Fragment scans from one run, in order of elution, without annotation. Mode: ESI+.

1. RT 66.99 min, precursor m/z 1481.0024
#1 601.6315|64
#2 602.5297|182
#3 603.6404|297
#4 604.6157|260
#5 605.6066|143
#6 861.6897|57
#7 875.7231|135
#8 876.5668|451
#9 877.5647|814
#10 878.5411|828
#11 879.6139|999
#12 880.5624|437
#13 881.5625|92
#14 893.6483|58

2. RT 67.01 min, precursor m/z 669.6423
#1 283.2804|178
#2 284.3098|117
#3 297.3129|66
#4 311.2738|186
#5 312.2402|295
#6 313.2269|125
#7 321.3228|66
#8 329.2840|84
#9 571.4724|84
#10 609.6223|141
#11 611.6012|87
#12 612.7355|95
#13 651.6196|999
#14 652.5443|472

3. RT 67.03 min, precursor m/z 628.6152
#1 262.1191|222
#2 291.2389|265
#3 295.1205|199
#4 505.5424|207
#5 542.8624|325
#6 554.5931|308
#7 561.7206|204
#8 569.4753|208
#9 570.1357|201
#10 586.5576|159
#11 602.9514|198
#12 610.6363|450
#13 611.5920|999
#14 620.3944|256

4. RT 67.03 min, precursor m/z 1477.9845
#1 95.0843|68
#2 97.0998|25
#3 109.0998|47
#4 121.0994|32
#5 123.1152|23
#6 135.1149|34
#7 176.9897|30
#8 194.9998|25
#9 247.2385|20
#10 256.9549|117
#11 265.2487|71
#12 274.9650|999
#13 601.5099|408
#14 603.5252|426

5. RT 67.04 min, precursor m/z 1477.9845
#1 601.5656|333
#2 602.5871|42
#3 603.5775|314
#4 857.5801|44
#5 859.6134|40
#6 873.5664|13
#7 875.5082|999
#8 876.5244|129
#9 877.5178|906
#10 878.5336|32

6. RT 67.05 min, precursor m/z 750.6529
#1 95.0843|133
#2 109.0998|104
#3 121.0995|103
#4 127.1100|88
#5 135.1149|96
#6 184.0705|999
#7 185.0741|192
#8 265.2486|74
#9 451.3716|400
#10 465.3871|275
#11 479.4020|218
#12 561.4786|74
#13 575.4949|114
#14 589.5095|211

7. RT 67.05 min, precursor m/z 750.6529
#1 183.9863|285
#2 364.3197|66
#3 390.3424|66
#4 437.3851|82
#5 451.4142|999
#6 453.3777|114
#7 465.3935|706
#8 479.4366|610
#9 493.4223|124
#10 507.5041|76
#11 561.5149|277
#12 575.5352|379
#13 589.5246|775
#14 733.6908|370

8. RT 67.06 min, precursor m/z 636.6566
#1 95.0841|11
#2 97.0999|36
#3 111.1151|19
#4 268.2958|999
#5 286.3063|114
#6 368.3832|309
#7 618.6448|300

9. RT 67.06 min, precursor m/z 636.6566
#1 211.1582|42
#2 268.3329|326
#3 286.3381|110
#4 313.8544|82
#5 368.4204|80
#6 544.6236|77
#7 546.8077|62
#8 581.2977|124
#9 592.5068|42
#10 593.7694|54
#11 618.2168|351
#12 618.8854|999
#13 619.6943|151
#14 627.2836|89

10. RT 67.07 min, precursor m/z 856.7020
#1 184.0108|999
#2 185.1078|285
#3 278.1400|52
#4 441.4057|53
#5 529.4606|58
#6 557.3176|47
#7 572.6167|62
#8 662.5522|52
#9 715.7964|325
#10 759.7128|119
#11 797.6332|108
#12 813.7773|58
#13 820.7479|104
#14 838.7896|205

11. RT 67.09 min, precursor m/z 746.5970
#1 184.0452|999
#2 185.0965|134
#3 265.2229|19
#4 475.3259|18
#5 481.2188|19
#6 502.3762|25
#7 505.4966|22
#8 564.5314|21
#9 605.8734|27
#10 606.6539|19
#11 704.5591|20
#12 727.7924|37
#13 728.8391|63
#14 729.5574|22

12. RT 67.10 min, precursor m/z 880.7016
#1 183.9836|999
#2 185.0132|62
#3 377.3727|19
#4 695.5951|21
#5 723.2655|29
#6 739.7837|58
#7 743.9346|22
#8 821.7279|186
#9 837.2179|17
#10 837.8232|34
#11 845.0369|34
#12 853.1594|37
#13 862.7676|80
#14 863.8549|17

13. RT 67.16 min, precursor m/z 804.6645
#1 184.0312|999
#2 185.0100|252
#3 186.0414|102
#4 540.5806|10
#5 619.6791|15
#6 663.7080|24
#7 744.6207|11
#8 745.5853|13
#9 761.6781|10
#10 786.7729|25
#11 787.7380|19

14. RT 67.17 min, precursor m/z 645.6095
#1 95.0843|415
#2 97.1000|999
#3 107.0840|54
#4 109.0997|308
#5 111.1154|504
#6 121.0995|126
#7 123.1152|167
#8 125.1308|119
#9 135.1149|105
#10 137.1306|67
#11 149.1305|67
#12 151.1459|45
#13 265.2484|51
#14 645.6070|243

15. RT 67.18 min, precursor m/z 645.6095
#1 149.1482|88
#2 247.2391|76
#3 289.2887|108
#4 307.3425|199
#5 321.3032|81
#6 345.3101|563
#7 363.3305|999
#8 371.4123|100
#9 373.3229|118
#10 377.3072|91
#11 389.3639|585
#12 391.4309|351
#13 609.6660|74
#14 627.6409|511

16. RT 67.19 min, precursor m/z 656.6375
#1 383.4167|173
#2 439.4498|315
#3 440.2698|56
#4 485.2489|73
#5 495.6003|98
#6 509.6548|79
#7 579.5324|61
#8 597.3724|74
#9 598.4294|88
#10 600.5625|83
#11 614.3086|56
#12 621.7139|391
#13 638.6409|358
#14 639.6370|999

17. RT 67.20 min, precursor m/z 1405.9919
#1 432.8936|203
#2 579.6728|234
#3 754.6860|294
#4 796.6104|496
#5 1042.6283|243
#6 1056.6075|207
#7 1068.0798|211
#8 1087.9521|283
#9 1238.2880|254
#10 1253.5985|437
#11 1331.3210|253
#12 1348.9819|203
#13 1360.4766|352
#14 1388.2979|999

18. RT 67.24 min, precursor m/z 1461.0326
#1 604.7351|438
#2 773.6786|520
#3 858.5814|521
#4 877.5383|561
#5 882.6161|393
#6 996.0367|385
#7 1137.3149|378
#8 1259.9591|480
#9 1382.1470|538
#10 1389.2683|379
#11 1438.9570|424
#12 1443.2607|999
#13 1444.5619|559
#14 1457.2109|551

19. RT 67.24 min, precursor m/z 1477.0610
#1 106.8778|58
#2 118.1567|52
#3 162.0356|55
#4 256.9542|105
#5 274.9652|999
#6 601.5080|289
#7 602.5142|275
#8 603.5212|64
#9 639.5548|57
#10 661.0507|63
#11 694.8770|55
#12 1105.3901|67
#13 1191.2400|67
#14 1298.4624|147

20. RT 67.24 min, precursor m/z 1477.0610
#1 601.5551|363
#2 602.6016|311
#3 603.5881|108
#4 855.5133|52
#5 858.5919|59
#6 873.4879|272
#7 874.4473|121
#8 875.5017|999
#9 876.5331|954
#10 877.5544|240
#11 878.5302|120
#12 881.4878|47
#13 899.5519|88
#14 901.5533|56

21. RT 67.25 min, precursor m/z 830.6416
#1 184.0682|752
#2 184.9987|139
#3 186.0897|69
#4 564.6868|13
#5 575.4691|17
#6 578.5408|10
#7 645.6375|17
#8 689.6904|999
#9 691.3888|19
#10 770.6462|20
#11 771.8898|25
#12 786.4883|21
#13 812.9308|48

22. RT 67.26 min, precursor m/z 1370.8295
#1 662.7465|341
#2 810.5496|279
#3 823.3999|429
#4 951.6941|270
#5 1238.0728|316
#6 1284.7472|342
#7 1311.0046|546
#8 1312.1967|640
#9 1315.0444|323
#10 1331.4149|305
#11 1344.9438|292
#12 1353.4093|999
#13 1354.1934|475
#14 1354.8888|368

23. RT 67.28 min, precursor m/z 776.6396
#1 184.0870|999
#2 271.9351|60
#3 385.4221|88
#4 452.6852|72
#5 491.5352|56
#6 506.6087|38
#7 520.6020|121
#8 538.5481|49
#9 587.7689|61
#10 656.1660|57
#11 720.5364|49
#12 733.4565|55
#13 758.7695|45
#14 761.1111|48

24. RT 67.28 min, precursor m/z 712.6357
#1 95.0843|230
#2 97.0999|57
#3 109.0997|170
#4 111.1153|41
#5 123.1152|90
#6 137.1305|65
#7 155.1408|89
#8 183.1715|116
#9 211.2024|137
#10 239.2332|73
#11 439.3721|615
#12 467.4024|999
#13 495.4333|688
#14 523.4642|407

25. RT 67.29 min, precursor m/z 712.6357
#1 439.4640|527
#2 453.5272|10
#3 467.4627|999
#4 468.1626|27
#5 495.4906|754
#6 496.2557|20
#7 523.5383|596
#8 551.5687|23
#9 694.7266|13

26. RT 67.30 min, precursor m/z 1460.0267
#1 605.5063|528
#2 663.4774|482
#3 685.9554|437
#4 853.3654|428
#5 857.6691|463
#6 859.8108|582
#7 883.5614|458
#8 885.5336|493
#9 1019.8439|526
#10 1054.3406|770
#11 1286.0333|689
#12 1399.5254|761
#13 1441.0779|722
#14 1442.4065|999

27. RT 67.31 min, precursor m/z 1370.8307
#1 529.4442|539
#2 644.2767|380
#3 684.2264|321
#4 754.5946|429
#5 1003.2556|327
#6 1077.7400|999
#7 1096.2339|330
#8 1225.3011|361
#9 1283.8531|834
#10 1300.6244|352
#11 1334.4043|770
#12 1335.3317|404
#13 1353.2391|920
#14 1363.9636|353

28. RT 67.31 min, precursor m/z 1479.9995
#1 93.0687|37
#2 95.0843|148
#3 97.1000|60
#4 109.0997|96
#5 121.0995|85
#6 123.1151|36
#7 135.1149|83
#8 149.1301|44
#9 176.9897|87
#10 194.9998|69
#11 256.9548|211
#12 265.2485|97
#13 274.9651|999
#14 603.5253|271

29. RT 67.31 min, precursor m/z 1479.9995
#1 601.6152|67
#2 602.5891|74
#3 603.6240|362
#4 604.6214|76
#5 605.6686|14
#6 857.6410|11
#7 858.5569|12
#8 859.5851|42
#9 860.5886|11
#10 875.5568|181
#11 876.6326|276
#12 877.5740|999
#13 878.5265|235
#14 879.6125|54

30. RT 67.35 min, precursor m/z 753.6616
#1 361.3949|203
#2 362.2970|203
#3 364.3163|384
#4 365.3294|393
#5 390.3947|194
#6 392.3078|982
#7 393.3562|999
#8 612.5916|204
#9 655.5630|139
#10 694.3671|179
#11 695.5959|501
#12 710.6322|208
#13 735.6169|910
#14 736.8043|656

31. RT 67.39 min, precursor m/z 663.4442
#1 551.3810|154
#2 607.4252|999
#3 608.0682|42
#4 644.8744|24
#5 645.6964|97

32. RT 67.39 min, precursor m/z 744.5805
#1 124.9981|11
#2 184.0706|999
#3 439.3723|11
#4 461.3530|15
#5 515.3996|13
#6 549.4794|13
#7 571.4610|18
#8 603.5256|34

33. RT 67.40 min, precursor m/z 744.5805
#1 184.0069|999
#2 461.3829|218
#3 462.4125|85
#4 487.4166|138
#5 489.4985|152
#6 515.4657|197
#7 516.4783|92
#8 543.5152|125
#9 544.5181|76
#10 571.5412|422
#11 572.5535|217
#12 603.5784|883
#13 684.5258|66
#14 726.7106|76

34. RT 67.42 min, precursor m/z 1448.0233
#1 575.5710|216
#2 600.7042|211
#3 847.7402|345
#4 848.4193|332
#5 849.6370|739
#6 855.4963|421
#7 873.5215|999
#8 874.5603|637
#9 877.4661|247
#10 1064.8398|296
#11 1180.4288|238
#12 1221.3560|495
#13 1234.4994|302
#14 1428.3466|209

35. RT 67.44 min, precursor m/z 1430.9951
#1 577.7633|160
#2 578.8625|156
#3 581.6266|472
#4 851.9110|317
#5 852.7697|296
#6 853.6035|999
#7 854.5853|956
#8 855.5649|247
#9 943.8042|168
#10 1094.0643|142
#11 1313.9257|148
#12 1371.3925|187
#13 1399.6547|159
#14 1414.1448|601

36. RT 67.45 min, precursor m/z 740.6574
#1 439.4287|465
#2 440.4212|999
#3 441.4221|582
#4 466.4538|519
#5 467.4616|605
#6 468.4666|499
#7 469.4452|357
#8 494.4991|468
#9 495.4773|365
#10 550.5496|957
#11 551.5117|998
#12 578.5606|298
#13 579.5553|411
#14 723.6437|382

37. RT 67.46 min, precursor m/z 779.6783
#1 112.1352|56
#2 135.1148|69
#3 146.9798|267
#4 147.0896|66
#5 164.0532|66
#6 184.0705|999
#7 185.0733|187
#8 186.0752|204
#9 195.1742|59
#10 204.1221|76
#11 372.8434|56
#12 381.2431|64
#13 597.4801|152
#14 633.8755|64

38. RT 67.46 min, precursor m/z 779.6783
#1 392.2641|903
#2 556.6414|361
#3 600.6376|328
#4 610.5011|362
#5 635.3673|372
#6 656.7395|775
#7 721.6417|999
#8 737.6801|452
#9 745.9843|360
#10 753.3864|309
#11 762.3622|363
#12 762.9814|391
#13 763.8121|346
#14 775.4803|366

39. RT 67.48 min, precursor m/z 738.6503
#1 95.0843|289
#2 109.0998|187
#3 123.1152|100
#4 127.1100|108
#5 155.1408|141
#6 239.2333|100
#7 265.2488|157
#8 439.3721|999
#9 465.3872|848
#10 467.4023|455
#11 493.4181|451
#12 521.4484|144
#13 549.4796|744
#14 577.5102|441

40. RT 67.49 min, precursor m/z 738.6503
#1 411.3978|19
#2 439.4407|999
#3 440.1102|36
#4 465.4587|697
#5 467.4825|513
#6 493.4878|400
#7 494.1840|11
#8 495.5043|36
#9 521.5173|144
#10 549.5453|948
#11 550.5795|10
#12 577.5580|639
#13 578.1705|16
#14 721.6565|234

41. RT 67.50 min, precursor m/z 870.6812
#1 184.0164|999
#2 321.2991|105
#3 464.5034|66
#4 489.2964|57
#5 603.6843|91
#6 614.7835|59
#7 724.9030|180
#8 746.7755|325
#9 797.2073|64
#10 811.8558|141
#11 827.7131|60
#12 848.4805|63
#13 851.8833|138
#14 863.1450|63

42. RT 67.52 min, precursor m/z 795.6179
#1 197.0582|300
#2 543.5173|60
#3 585.5963|57
#4 599.6836|87
#5 611.6087|67
#6 645.5667|35
#7 671.6962|61
#8 713.6134|99
#9 736.6326|91
#10 763.6716|83
#11 764.6643|41
#12 767.6184|41
#13 777.7365|70
#14 795.6273|999

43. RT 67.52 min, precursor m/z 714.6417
#1 109.0998|86
#2 184.0706|80
#3 239.2338|80
#4 412.3434|92
#5 439.3717|350
#6 440.3749|999
#7 441.3775|931
#8 468.4057|197
#9 469.4074|237
#10 524.4678|134
#11 525.4711|247
#12 551.4933|80
#13 552.4972|267
#14 553.5003|601

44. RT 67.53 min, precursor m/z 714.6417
#1 439.4042|349
#2 440.4581|878
#3 441.4242|919
#4 468.5249|181
#5 469.4496|268
#6 496.4643|85
#7 497.4572|109
#8 524.6574|170
#9 525.5067|257
#10 551.5652|107
#11 552.5574|385
#12 553.5424|999
#13 655.5709|164
#14 696.8057|141

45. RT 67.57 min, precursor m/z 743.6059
#1 95.0843|26
#2 109.0997|26
#3 184.0704|92
#4 439.3719|132
#5 461.3528|89
#6 465.3867|130
#7 467.4015|43
#8 487.3679|103
#9 489.3845|25
#10 549.4793|62
#11 571.4612|37
#12 577.5101|118
#13 599.4919|84
#14 743.6046|999

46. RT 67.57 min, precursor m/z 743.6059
#1 439.4593|81
#2 461.4181|657
#3 462.4405|70
#4 465.5097|87
#5 487.4760|703
#6 488.4741|85
#7 489.4748|231
#8 515.4813|135
#9 549.5790|65
#10 571.5786|454
#11 577.6140|142
#12 599.6192|999
#13 600.6166|164
#14 683.6116|85

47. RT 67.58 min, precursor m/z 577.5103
#1 93.0687|165
#2 95.0843|999
#3 97.0999|443
#4 107.0841|166
#5 109.0997|636
#6 111.1153|132
#7 121.0995|389
#8 123.1151|280
#9 135.1149|302
#10 137.1305|110
#11 149.1304|156
#12 247.2382|62
#13 265.2486|96
#14 577.5094|152

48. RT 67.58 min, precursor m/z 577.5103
#1 123.1326|60
#2 135.0449|103
#3 137.0636|67
#4 149.0832|62
#5 237.2106|86
#6 238.2881|76
#7 239.2046|517
#8 247.2681|228
#9 265.1897|999
#10 266.2184|164
#11 313.3395|223
#12 321.3289|138
#13 502.4864|68
#14 503.5280|172

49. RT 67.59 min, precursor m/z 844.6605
#1 184.0551|999
#2 185.0102|177
#3 464.2018|114
#4 563.0039|94
#5 633.4477|390
#6 637.6934|99
#7 720.7535|204
#8 784.9930|162
#9 785.7125|178
#10 808.9592|143
#11 809.9883|190
#12 816.5579|188
#13 824.1940|110
#14 827.3127|110

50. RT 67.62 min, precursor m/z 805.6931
#1 117.0986|36
#2 145.9231|36
#3 177.8156|37
#4 184.0704|999
#5 185.0740|303
#6 186.0747|243
#7 211.8986|33
#8 211.9728|31
#9 259.2510|32
#10 514.3880|34
#11 623.4973|44
#12 682.6442|49
#13 735.4960|39
#14 757.6295|37

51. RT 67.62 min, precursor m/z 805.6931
#1 186.0591|206
#2 525.4205|230
#3 550.5636|330
#4 567.6475|190
#5 588.4147|125
#6 601.7675|87
#7 660.7059|108
#8 683.0795|141
#9 689.4048|91
#10 747.6388|999
#11 748.7482|445
#12 763.6385|181
#13 788.8469|277
#14 789.7185|151

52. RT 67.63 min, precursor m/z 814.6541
#1 184.0190|999
#2 185.0759|40
#3 393.0458|15
#4 476.3492|15
#5 477.5433|25
#6 493.5485|18
#7 494.4287|34
#8 495.5943|16
#9 560.5298|14
#10 627.6208|19
#11 675.7672|59
#12 757.5758|53
#13 798.6849|147
#14 799.7800|90

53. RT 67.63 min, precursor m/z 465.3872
#1 93.0686|228
#2 95.0843|999
#3 97.1000|398
#4 107.0841|227
#5 109.0997|933
#6 111.1154|134
#7 121.0995|546
#8 123.1152|212
#9 127.1100|600
#10 135.1149|521
#11 137.1305|115
#12 149.1303|216
#13 155.1408|101
#14 465.3861|155

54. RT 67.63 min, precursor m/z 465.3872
#1 109.1092|84
#2 121.1402|80
#3 127.0405|236
#4 135.1438|88
#5 149.1519|49
#6 155.1634|93
#7 201.1802|81
#8 219.1446|66
#9 229.1877|115
#10 237.1938|147
#11 247.2250|174
#12 265.2589|999
#13 321.2785|125
#14 391.4125|55

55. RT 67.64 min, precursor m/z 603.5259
#1 93.0686|102
#2 95.0843|517
#3 97.0999|267
#4 107.0841|112
#5 109.0997|347
#6 111.1153|155
#7 121.0995|359
#8 123.1151|150
#9 135.1149|344
#10 149.1303|185
#11 163.1458|79
#12 247.2384|163
#13 265.2487|394
#14 603.5255|999

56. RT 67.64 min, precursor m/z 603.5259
#1 135.0693|55
#2 149.1295|57
#3 163.0631|47
#4 165.1994|30
#5 237.2701|33
#6 247.2627|196
#7 265.1834|999
#8 266.3058|55
#9 293.2575|34
#10 321.3021|214
#11 339.3308|152
#12 529.5405|210
#13 547.5576|66
#14 585.6225|32

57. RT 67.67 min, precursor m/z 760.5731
#1 184.0864|999
#2 409.2183|32
#3 497.8141|28
#4 507.5727|28
#5 508.2601|25
#6 518.6002|24
#7 547.4958|23
#8 593.4944|24
#9 614.8225|24
#10 726.2823|38
#11 741.9752|45
#12 742.9518|35
#13 743.7911|53
#14 744.4374|26

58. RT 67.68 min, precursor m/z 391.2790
#1 89.0842|140
#2 151.1477|196
#3 164.9608|101
#4 192.9612|110
#5 197.2079|293
#6 235.1186|159
#7 265.0591|330
#8 271.2133|110
#9 293.3521|999
#10 294.3598|582
#11 297.2010|294
#12 345.2447|237
#13 356.3110|383
#14 373.3566|882

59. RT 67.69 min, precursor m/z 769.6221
#1 184.0705|71
#2 265.2487|21
#3 465.3868|147
#4 467.4026|26
#5 487.3683|151
#6 489.3845|20
#7 493.4180|37
#8 513.3839|24
#9 515.3990|33
#10 575.4950|48
#11 597.4757|56
#12 603.5254|69
#13 625.5070|58
#14 769.6209|999

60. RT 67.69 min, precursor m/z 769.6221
#1 465.4773|125
#2 487.4173|999
#3 489.4476|161
#4 493.5143|43
#5 513.4481|157
#6 515.4935|254
#7 541.5092|59
#8 569.5148|78
#9 575.5753|70
#10 597.5844|573
#11 603.6498|107
#12 625.6046|773
#13 628.5753|87
#14 710.6267|181

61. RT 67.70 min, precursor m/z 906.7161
#1 183.9672|999
#2 429.1872|121
#3 503.4829|86
#4 592.5763|126
#5 623.7886|76
#6 678.7688|59
#7 723.7400|98
#8 765.7747|92
#9 783.8475|106
#10 846.7672|74
#11 847.6042|614
#12 863.7321|278
#13 888.5088|203
#14 889.7344|75

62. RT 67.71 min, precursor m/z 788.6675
#1 183.9902|999
#2 467.3716|235
#3 504.1942|198
#4 505.2069|95
#5 532.2400|116
#6 537.3359|131
#7 600.4606|91
#8 609.7584|125
#9 647.8693|293
#10 692.8290|227
#11 729.8610|206
#12 771.9246|170
#13 774.2593|94
#14 784.1869|127

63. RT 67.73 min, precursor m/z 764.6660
#1 437.4069|17
#2 439.4843|16
#3 465.4718|999
#4 467.4429|295
#5 491.4575|202
#6 493.4659|256
#7 519.5369|32
#8 521.5284|23
#9 547.5359|43
#10 549.5848|13
#11 575.5667|425
#12 603.6326|485
#13 729.7629|18
#14 747.7350|222

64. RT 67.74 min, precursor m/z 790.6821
#1 95.0843|183
#2 109.0997|111
#3 121.0993|68
#4 123.1151|64
#5 135.1147|64
#6 155.1407|85
#7 184.0704|999
#8 185.0738|63
#9 263.2325|69
#10 265.2483|74
#11 491.4023|404
#12 493.4177|413
#13 519.4321|93
#14 601.5097|304

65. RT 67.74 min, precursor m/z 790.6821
#1 184.0378|378
#2 465.5314|190
#3 491.4938|511
#4 493.5126|508
#5 517.3947|76
#6 519.3561|125
#7 521.5613|70
#8 573.5941|203
#9 601.5385|999
#10 602.1488|77
#11 731.6118|89
#12 755.7590|132
#13 772.7688|80
#14 773.7030|607

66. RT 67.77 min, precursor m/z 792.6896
#1 491.4248|102
#2 492.3853|368
#3 493.4297|571
#4 494.4590|411
#5 495.4491|357
#6 520.4409|113
#7 521.5273|112
#8 574.5923|94
#9 575.5950|125
#10 602.5337|452
#11 603.5178|862
#12 733.5969|107
#13 757.7207|144
#14 775.7329|999

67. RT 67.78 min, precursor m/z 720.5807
#1 183.9692|999
#2 185.0936|10
#3 482.3738|15
#4 537.6173|13
#5 579.5368|25
#6 594.4393|17
#7 595.3973|50
#8 702.3651|48
#9 703.5775|22

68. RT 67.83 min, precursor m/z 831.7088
#1 183.9753|520
#2 185.0769|171
#3 512.4709|106
#4 576.5746|169
#5 579.2745|154
#6 580.2955|136
#7 603.6846|111
#8 691.7998|999
#9 745.6405|144
#10 773.5646|341
#11 797.3682|162
#12 813.6526|107
#13 814.9318|239
#14 821.9092|107

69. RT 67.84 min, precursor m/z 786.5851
#1 184.0358|392
#2 262.3195|85
#3 263.1305|65
#4 264.2143|90
#5 316.1876|59
#6 444.5178|68
#7 502.5811|117
#8 503.5855|999
#9 528.8346|63
#10 530.6096|57
#11 534.1830|60
#12 545.6644|61
#13 556.5159|67
#14 768.8915|204

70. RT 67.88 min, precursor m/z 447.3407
#1 141.0419|333
#2 149.0333|84
#3 195.2027|96
#4 289.2097|999
#5 307.3054|391
#6 313.1522|105
#7 321.1140|120
#8 387.6883|283
#9 389.0639|237
#10 411.4568|233
#11 416.2075|83
#12 419.3430|107
#13 420.1219|132
#14 430.8563|86

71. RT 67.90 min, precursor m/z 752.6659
#1 95.0843|632
#2 109.0997|476
#3 123.1152|282
#4 361.2685|250
#5 453.3869|999
#6 465.3871|460
#7 479.4020|264
#8 481.4181|712
#9 493.4181|678
#10 507.4325|505
#11 521.4482|281
#12 535.4641|346
#13 563.4944|628
#14 591.5251|302

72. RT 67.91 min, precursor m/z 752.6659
#1 392.2804|532
#2 453.4373|999
#3 465.4344|460
#4 467.4569|267
#5 481.4813|995
#6 493.4635|631
#7 507.4876|513
#8 509.5025|385
#9 521.5109|281
#10 535.5020|447
#11 549.5546|258
#12 563.5574|831
#13 591.5627|412
#14 735.7056|383

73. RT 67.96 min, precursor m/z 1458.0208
#1 578.6786|437
#2 606.7772|412
#3 607.5580|313
#4 851.5331|461
#5 852.7006|342
#6 853.6414|999
#7 877.8477|519
#8 878.6045|380
#9 880.5723|783
#10 881.7346|455
#11 1121.1688|397
#12 1269.0898|307
#13 1415.9258|281
#14 1440.4510|527

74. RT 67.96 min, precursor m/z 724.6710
#1 91.0530|196
#2 93.0686|218
#3 95.0844|276
#4 105.0684|164
#5 107.0837|162
#6 119.0838|254
#7 121.0994|226
#8 129.0528|230
#9 133.0989|185
#10 203.1759|250
#11 266.2799|418
#12 361.2683|999
#13 364.2556|518
#14 706.6952|896

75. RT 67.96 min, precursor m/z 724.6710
#1 313.2511|310
#2 341.2629|43
#3 361.2659|268
#4 364.2402|999
#5 423.3786|41
#6 439.4584|44
#7 451.4452|428
#8 666.5710|209
#9 681.5510|129
#10 682.7062|67
#11 689.7045|799
#12 706.7539|951
#13 707.6804|603
#14 708.7008|35

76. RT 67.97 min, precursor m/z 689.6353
#1 95.0843|365
#2 97.0999|243
#3 109.0997|265
#4 111.1153|125
#5 121.0994|54
#6 123.1152|165
#7 125.1307|42
#8 135.1148|50
#9 137.1306|81
#10 151.1459|36
#11 239.2332|95
#12 359.3621|52
#13 377.3723|164
#14 689.6332|999

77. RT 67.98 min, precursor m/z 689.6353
#1 239.1640|99
#2 265.2599|60
#3 321.1929|42
#4 331.2827|28
#5 349.3307|174
#6 359.3418|183
#7 377.3632|999
#8 405.4526|98
#9 415.3741|51
#10 433.4054|490
#11 597.7537|29
#12 615.6273|112
#13 671.5784|108
#14 672.5502|53

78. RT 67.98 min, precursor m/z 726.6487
#1 95.0842|250
#2 109.0997|179
#3 123.1150|106
#4 239.2330|126
#5 439.3719|163
#6 453.3867|999
#7 467.4019|424
#8 481.4177|435
#9 495.4327|97
#10 509.4488|199
#11 523.4636|168
#12 537.4790|344
#13 551.4941|213
#14 565.5099|84

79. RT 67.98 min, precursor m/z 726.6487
#1 364.2957|44
#2 425.4066|53
#3 439.4366|193
#4 453.4279|999
#5 467.4494|495
#6 481.4812|484
#7 495.4756|112
#8 509.5012|253
#9 523.5033|254
#10 537.5275|490
#11 551.5397|390
#12 565.5513|131
#13 708.8016|57
#14 709.6619|39

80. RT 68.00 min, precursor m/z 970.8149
#1 476.3757|280
#2 509.6525|316
#3 688.6761|326
#4 691.4858|374
#5 712.6576|265
#6 716.5098|301
#7 910.6779|613
#8 911.8138|999
#9 912.5956|318
#10 934.9137|392
#11 952.2861|781
#12 953.0476|813
#13 953.8368|455
#14 966.5314|297

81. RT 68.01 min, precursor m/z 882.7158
#1 184.0273|999
#2 185.0614|176
#3 599.6349|232
#4 602.5905|126
#5 626.7001|137
#6 679.9482|124
#7 740.8346|155
#8 741.8877|261
#9 822.7058|215
#10 823.8623|288
#11 838.9015|133
#12 839.7391|659
#13 863.9434|148
#14 864.8613|236

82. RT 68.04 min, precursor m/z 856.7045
#1 184.0230|999
#2 185.0512|66
#3 411.3804|22
#4 423.3980|23
#5 425.4346|41
#6 427.3929|32
#7 441.2767|43
#8 523.5780|54
#9 537.5569|309
#10 551.5187|33
#11 592.5201|23
#12 655.6693|42
#13 715.7474|57
#14 838.8271|24

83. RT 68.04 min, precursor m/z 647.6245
#1 95.0844|255
#2 97.1000|999
#3 109.0998|174
#4 111.1154|546
#5 121.0994|55
#6 123.1152|118
#7 125.1308|131
#8 135.1148|42
#9 137.1305|55
#10 151.1462|39
#11 239.2332|83
#12 297.2746|58
#13 391.3878|43
#14 647.6234|160

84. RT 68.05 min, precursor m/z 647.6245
#1 149.1377|25
#2 163.1696|29
#3 165.2114|22
#4 219.2343|22
#5 233.2604|30
#6 261.2987|42
#7 275.2073|34
#8 277.2425|21
#9 291.2452|23
#10 297.3393|50
#11 303.3463|25
#12 373.3625|519
#13 391.3689|999
#14 441.2537|36

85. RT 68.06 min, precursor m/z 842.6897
#1 184.0141|999
#2 560.6714|169
#3 575.5586|202
#4 578.4733|115
#5 586.6478|260
#6 686.3958|144
#7 696.7850|134
#8 717.7336|132
#9 782.9730|104
#10 784.8279|188
#11 804.6653|144
#12 815.7411|108
#13 824.7203|292
#14 825.4807|214

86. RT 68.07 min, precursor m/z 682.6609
#1 264.2726|66
#2 312.2784|70
#3 383.4202|158
#4 397.4080|68
#5 502.6588|85
#6 585.4629|99
#7 619.5052|89
#8 623.4389|104
#9 624.7135|156
#10 626.6005|108
#11 647.6632|290
#12 654.5143|125
#13 664.6295|955
#14 665.6640|999

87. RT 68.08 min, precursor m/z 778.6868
#1 95.0843|48
#2 121.0995|26
#3 135.1149|30
#4 184.0704|999
#5 185.0740|236
#6 186.0743|87
#7 265.2484|38
#8 465.3865|28
#9 479.4018|198
#10 493.4171|107
#11 507.4327|58
#12 589.5098|100
#13 603.5249|39
#14 654.6034|29

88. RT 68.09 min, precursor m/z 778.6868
#1 184.0983|207
#2 479.4630|999
#3 493.5282|961
#4 507.5057|302
#5 521.6128|147
#6 547.5439|141
#7 561.6530|339
#8 575.5098|244
#9 589.4811|971
#10 603.5957|442
#11 617.5469|155
#12 654.6606|920
#13 760.9338|288
#14 761.7577|536

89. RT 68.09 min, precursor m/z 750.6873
#1 124.9982|19
#2 184.0706|999
#3 185.0742|268
#4 186.0748|102
#5 203.1765|13
#6 359.2552|14
#7 361.2691|47
#8 364.2549|12
#9 387.2842|84
#10 390.2710|17
#11 732.7158|11

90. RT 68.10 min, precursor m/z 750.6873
#1 184.0150|202
#2 185.0051|65
#3 339.2162|262
#4 361.3163|44
#5 364.2359|187
#6 387.3270|71
#7 390.2734|164
#8 392.3449|41
#9 451.4196|316
#10 707.5616|43
#11 715.7091|999
#12 732.6802|150
#13 733.7142|478
#14 750.6910|145

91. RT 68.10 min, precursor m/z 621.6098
#1 95.0842|607
#2 97.0999|431
#3 99.1156|261
#4 109.0996|485
#5 111.1152|244
#6 113.1308|135
#7 123.1150|340
#8 137.1304|115
#9 239.2334|310
#10 257.2434|134
#11 297.2743|286
#12 318.8925|116
#13 433.1447|98
#14 621.6061|999

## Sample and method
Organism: Homo sapiens
Mass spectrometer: LTQ Orbitrap Velos
Preparation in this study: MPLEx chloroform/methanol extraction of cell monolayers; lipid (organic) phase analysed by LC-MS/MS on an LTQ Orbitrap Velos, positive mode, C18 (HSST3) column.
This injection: material: cultured lung cells, lipid extract; extract: MPLEx chloroform/methanol, organic phase (lipids); time: 12 h; method: lipidomics LC-MS/MS, positive mode, C18 column, LTQ Orbitrap Velos; strain: Calu-3; treatment: mock infection
Data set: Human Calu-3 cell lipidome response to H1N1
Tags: omics, lipidomics, H7N9
